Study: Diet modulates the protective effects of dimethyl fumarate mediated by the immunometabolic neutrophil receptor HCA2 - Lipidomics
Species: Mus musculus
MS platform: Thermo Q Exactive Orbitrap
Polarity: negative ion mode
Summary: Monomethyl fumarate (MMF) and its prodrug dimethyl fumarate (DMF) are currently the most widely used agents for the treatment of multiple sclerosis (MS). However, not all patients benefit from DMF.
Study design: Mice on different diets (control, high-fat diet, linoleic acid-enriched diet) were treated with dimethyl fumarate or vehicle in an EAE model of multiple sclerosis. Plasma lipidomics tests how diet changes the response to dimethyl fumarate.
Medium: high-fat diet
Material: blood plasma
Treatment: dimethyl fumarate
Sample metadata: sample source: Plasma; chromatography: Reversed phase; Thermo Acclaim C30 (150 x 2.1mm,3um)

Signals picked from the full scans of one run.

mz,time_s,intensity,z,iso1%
942.855,1151,1.4e5,1,20
918.811,1151,8.6e4,-,-
793.869,1151,5.0e4,-,-
902.841,1151,4.7e4,1,29
861.858,1151,4.3e4,1,43
1054.785,1151,4.3e4,1,30
836.892,1151,4.0e4,-,-
962.715,1151,4.0e4,-,-
848.868,1151,3.9e4,-,-
820.745,1151,3.8e4,-,-
918.720,1151,3.7e4,1,65
945.830,1151,3.5e4,-,-
1042.825,1153,9.7e4,-,-
1078.831,1153,6.0e4,-,-
877.843,1153,4.4e4,1,44
905.068,1153,3.4e4,-,-
846.760,1153,3.4e4,-,-
1016.810,1155,3.4e5,1,76
1084.797,1155,8.0e4,1,65
966.791,1155,7.6e4,1,63
1152.786,1155,5.5e4,1,62
1447.970,1155,3.6e4,1,77
1220.773,1155,3.5e4,1,102
768.713,1158,9.7e4,1,48
722.706,1158,7.8e4,1,44
724.686,1158,4.9e4,-,-
1200.791,1158,3.5e4,-,-
1081.811,1158,3.4e4,1,72
1013.829,1160,8.5e4,1,76
986.799,1160,6.4e4,-,-
752.717,1160,4.8e4,-,-
1040.855,1160,3.4e4,-,-
565.558,1162,3.4e4,-,-
452.923,1164,3.6e5,-,-
999.724,1164,1.8e5,1,78
316.948,1164,1.6e5,-,-
992.810,1164,9.0e4,1,70
1090.889,1164,5.0e4,1,80
589.902,1167,1.1e5,-,-
564.938,1167,7.4e4,-,-
1019.828,1167,7.0e4,1,39
988.728,1167,6.0e4,1,67
670.903,1170,3.3e5,-,-
630.888,1170,9.1e4,-,-
1043.829,1170,7.0e4,-,-
568.841,1170,3.4e4,-,-
724.876,1173,5.5e5,1,12
792.864,1173,4.0e5,-,-
860.852,1173,2.8e5,-,-
738.892,1173,2.7e5,1,14
806.879,1173,2.2e5,1,16
928.840,1173,2.0e5,1,20
874.867,1173,1.8e5,1,17
714.847,1173,1.7e5,-,-
996.828,1173,1.4e5,1,21
782.835,1173,1.3e5,-,-
850.823,1173,9.3e4,-,-
605.891,1173,9.1e4,-,-
1064.815,1173,8.7e4,-,-
728.863,1173,8.6e4,-,-
698.876,1173,8.4e4,1,18
660.875,1173,8.0e4,-,-
796.851,1173,7.5e4,-,-
648.368,1173,7.3e4,1,45
673.879,1173,7.3e4,-,-
864.839,1173,6.9e4,-,-
932.827,1173,6.3e4,-,-
648.856,1173,6.3e4,-,-
820.895,1173,5.9e4,-,-
741.867,1173,5.7e4,-,-
716.845,1173,5.5e4,-,-
1117.892,1173,5.3e4,1,68
1132.803,1173,5.3e4,1,22
700.915,1173,5.2e4,-,-
834.853,1173,5.2e4,1,36
732.462,1173,5.0e4,1,50
780.879,1173,4.7e4,-,-
956.871,1173,4.6e4,-,-
809.854,1173,4.6e4,1,47
768.903,1173,4.4e4,-,-
784.833,1173,4.4e4,-,-
830.842,1173,3.9e4,-,-
970.828,1173,3.9e4,-,-
802.819,1173,3.6e4,-,-
1024.860,1173,3.5e4,-,-
966.817,1173,3.4e4,-,-
686.426,1175,1.6e5,1,43
676.398,1175,1.6e5,1,43
704.429,1175,9.2e4,-,-
658.397,1175,7.7e4,-,-
632.926,1175,7.0e4,-,-
752.906,1175,7.0e4,-,-
888.883,1175,5.7e4,-,-
742.490,1175,5.2e4,1,56
1146.819,1175,4.4e4,-,-
700.479,1175,4.3e4,-,-
700.443,1175,4.0e4,-,-
898.831,1175,4.0e4,-,-
823.871,1175,3.4e4,-,-
616.930,1178,8.8e4,-,-
